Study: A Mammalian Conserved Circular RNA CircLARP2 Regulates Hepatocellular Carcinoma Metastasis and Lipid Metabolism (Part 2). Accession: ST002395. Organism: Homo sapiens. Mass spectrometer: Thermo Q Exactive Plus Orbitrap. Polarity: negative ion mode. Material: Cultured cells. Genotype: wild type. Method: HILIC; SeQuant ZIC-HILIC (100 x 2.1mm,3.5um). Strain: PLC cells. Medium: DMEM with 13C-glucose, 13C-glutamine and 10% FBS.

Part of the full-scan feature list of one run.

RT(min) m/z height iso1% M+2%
5.59 578.386 2.3e6 - -
5.59 509.335 2.1e6 26 21
5.59 585.410 1.9e6 17 -
5.59 577.383 1.8e6 - -
5.59 705.331 1.5e6 26 20
5.59 506.325 1.4e6 30 19
5.59 576.379 1.4e6 - -
5.67 478.294 3.6e7 29 17
5.67 481.304 2.4e7 27 22
5.67 546.281 5.0e6 29 16
5.67 549.291 3.4e6 27 20
5.67 493.344 2.4e6 - -
5.67 492.341 2.1e6 - -
5.67 495.351 2.1e6 25 -
5.67 491.337 1.9e6 - -
5.67 490.334 1.9e6 - -
5.67 614.269 1.8e6 32 17
5.67 578.219 1.6e6 38 26
5.67 494.347 1.6e6 - -
5.67 488.327 1.4e6 - -
5.67 489.330 1.2e6 - -
5.67 497.357 1.2e6 11 26
5.67 581.229 1.2e6 25 23
5.67 617.279 1.2e6 32 -
5.72 248.960 5.3e6 - -
5.72 328.903 1.8e6 - -
5.72 316.948 4.0e6 6 -
5.72 384.935 2.1e6 8 -
5.72 396.891 2.1e6 - -
5.73 192.929 2.0e6 4 42
5.73 520.910 1.3e6 - -
5.75 527.345 1.4e6 24 9
5.76 524.336 9.3e6 29 5
5.76 592.323 1.5e6 33 9
5.79 325.184 3.6e6 20 2
5.79 293.179 2.7e6 - -
5.81 198.931 1.9e6 - -
5.81 452.923 1.7e6 - -
5.81 284.877 1.5e6 22 -
5.82 200.859 1.3e6 - -
5.82 222.841 1.3e6 - -
5.85 550.351 2.1e6 27 8
5.86 436.283 4.5e7 24 5
5.86 439.293 1.3e7 21 7
5.86 504.271 5.9e6 25 7
5.86 449.327 5.0e6 41 -
5.86 451.333 5.0e6 21 -
5.86 447.320 3.6e6 - -
5.86 453.340 3.2e6 12 28
5.86 572.258 2.1e6 26 8
5.86 448.323 2.0e6 - -
5.86 536.208 2.0e6 29 14
5.86 445.313 1.9e6 - -
5.86 507.280 1.6e6 24 13
5.86 446.317 1.4e6 - -
5.87 327.233 2.2e7 24 4
5.87 526.351 4.6e6 27 11
5.87 529.361 4.1e6 25 10
5.87 541.402 2.6e6 30 -
5.87 539.395 2.5e6 46 -
5.87 395.220 2.2e6 24 6
5.87 543.408 1.8e6 15 -
5.87 537.388 1.5e6 - -
5.89 271.228 2.1e6 18 -
5.91 452.923 1.5e6 10 -
5.91 396.891 1.8e6 - -
5.93 328.904 1.5e6 5 39
5.95 467.315 1.6e6 22 6
5.96 462.299 1.3e7 26 8
5.96 465.309 4.9e6 26 -
5.96 530.286 2.0e6 31 8
5.96 466.293 1.3e6 27 15
5.96 552.367 1.8e6 29 12
5.96 555.377 1.6e6 30 -
6.03 303.233 9.8e7 22 3
6.03 371.220 8.9e6 22 4
6.03 439.208 3.3e6 27 4
6.03 403.158 3.2e6 24 -
6.03 200.859 1.4e6 - -
6.03 507.195 1.4e6 28 7
6.08 367.264 1.2e6 27 -
6.09 568.362 2.2e6 33 22
6.09 571.372 1.2e6 36 -
6.12 396.891 1.9e6 - -
6.13 284.877 1.3e6 - -
6.13 222.841 1.2e6 - -
6.15 146.938 1.1e6 - -
6.15 329.248 2.4e6 25 11
6.18 279.233 4.2e6 20 2
6.18 379.158 1.8e6 20 -
6.19 483.319 1.6e6 26 -
6.19 480.309 5.5e6 28 19
6.21 429.195 2.1e6 28 4
6.21 452.923 2.2e6 9 4
6.23 190.928 1.7e6 3 -
6.23 384.935 2.6e6 9 3
6.24 520.910 1.6e6 - -
6.24 588.898 1.2e6 - -
6.26 405.264 2.3e6 25 4
6.28 568.362 9.0e6 33 24
6.28 571.372 4.2e6 33 -
6.28 583.412 2.7e6 58 -
6.28 585.419 2.4e6 35 -
6.28 573.379 2.4e6 35 17
6.28 581.405 2.1e6 - -
6.28 582.409 2.0e6 - -
6.28 580.402 1.8e6 - -
6.28 587.425 1.5e6 17 25
6.28 579.399 1.3e6 - -
6.29 636.349 1.5e6 31 25
6.32 452.923 1.7e6 10 -
6.33 520.910 1.4e6 12 -
6.34 599.394 1.2e6 28 24
6.37 480.309 2.8e7 29 20
6.37 329.248 1.7e7 24 11
6.37 483.319 7.4e6 33 -
6.37 495.360 3.7e6 - -
6.37 494.356 3.6e6 - -
6.37 492.350 3.5e6 - -
6.37 485.326 3.4e6 39 19
6.37 493.353 3.0e6 - -
6.37 497.366 2.9e6 33 -
6.37 496.363 2.6e6 - -
6.37 490.343 2.4e6 - -
6.37 491.346 1.9e6 - -
6.37 616.284 1.9e6 32 24
6.37 499.373 1.6e6 21 -
6.37 397.236 1.5e6 31 13
6.37 488.336 1.4e6 - -
6.37 580.234 1.2e6 42 23
6.37 548.297 4.2e6 30 25
6.37 551.307 1.2e6 36 -
6.41 305.248 1.7e6 27 12
6.44 339.200 3.0e6 - -
6.45 388.253 1.6e6 - -
6.54 248.960 7.0e6 - -
6.54 316.948 5.4e6 - -
6.54 384.935 3.1e6 8 -
6.54 452.923 2.8e6 - -
6.54 180.973 2.7e6 - -
6.54 396.891 2.1e6 - -
6.54 198.931 2.0e6 - -
6.54 520.910 2.0e6 10 5
6.54 328.903 1.7e6 - -
6.54 588.898 1.4e6 13 5
6.54 284.877 1.4e6 - -
6.54 222.841 1.4e6 - -
6.57 552.367 2.2e6 30 8
6.57 381.231 1.7e6 - -
6.60 305.248 4.6e6 22 24
6.65 331.264 2.9e6 26 20
6.68 464.314 1.2e7 26 7
6.68 467.324 3.5e6 25 -
6.68 532.302 2.2e6 29 8
6.68 469.331 1.5e6 25 11
6.70 115.921 1.9e7 - -
6.70 130.944 1.2e7 - -
6.70 101.934 9.7e6 - -
6.70 102.932 2.5e6 3 -
6.70 181.054 1.5e6 - -
6.70 159.975 1.4e6 9 -
6.71 100.933 7.7e7 - -
6.71 116.928 1.8e7 - -
6.71 158.975 1.2e7 - -
6.71 255.233 6.1e6 15 2
6.71 355.158 6.0e6 13 4
6.71 116.921 2.6e6 10 18
6.71 117.928 2.1e6 - -
6.71 425.258 1.7e6 23 4
6.71 131.944 1.3e6 - -
6.71 323.220 1.3e6 18 -
6.71 267.273 1.3e6 15 -
6.71 367.198 1.2e6 13 -
6.71 144.923 1.2e6 - -
6.73 200.859 1.5e6 - -
6.75 248.960 4.4e6 4 2
6.75 316.948 3.1e6 7 2
6.75 384.935 1.5e6 8 3
6.75 452.923 1.2e6 8 -
6.79 281.248 3.5e7 19 11
6.79 381.174 1.2e7 24 12
6.79 349.236 4.2e6 22 10
6.79 417.223 2.7e6 25 -
6.79 397.169 2.5e6 26 12
6.79 293.289 2.2e6 22 -
6.79 295.295 2.1e6 15 -
6.79 291.282 1.7e6 28 -
6.79 134.894 1.6e6 - -
6.79 485.211 1.5e6 22 -
6.79 297.302 1.2e6 8 24
6.79 426.171 1.2e6 31 9
6.89 192.929 1.5e6 - -
6.90 396.891 2.3e6 8 37
7.00 328.904 1.7e6 6 2
7.03 457.226 1.2e6 35 5
7.32 402.894 1.3e6 - -
7.32 284.877 1.4e6 24 7
7.32 238.932 1.4e6 - -
7.42 112.985 1.4e7 - -
7.42 248.960 1.1e7 - -
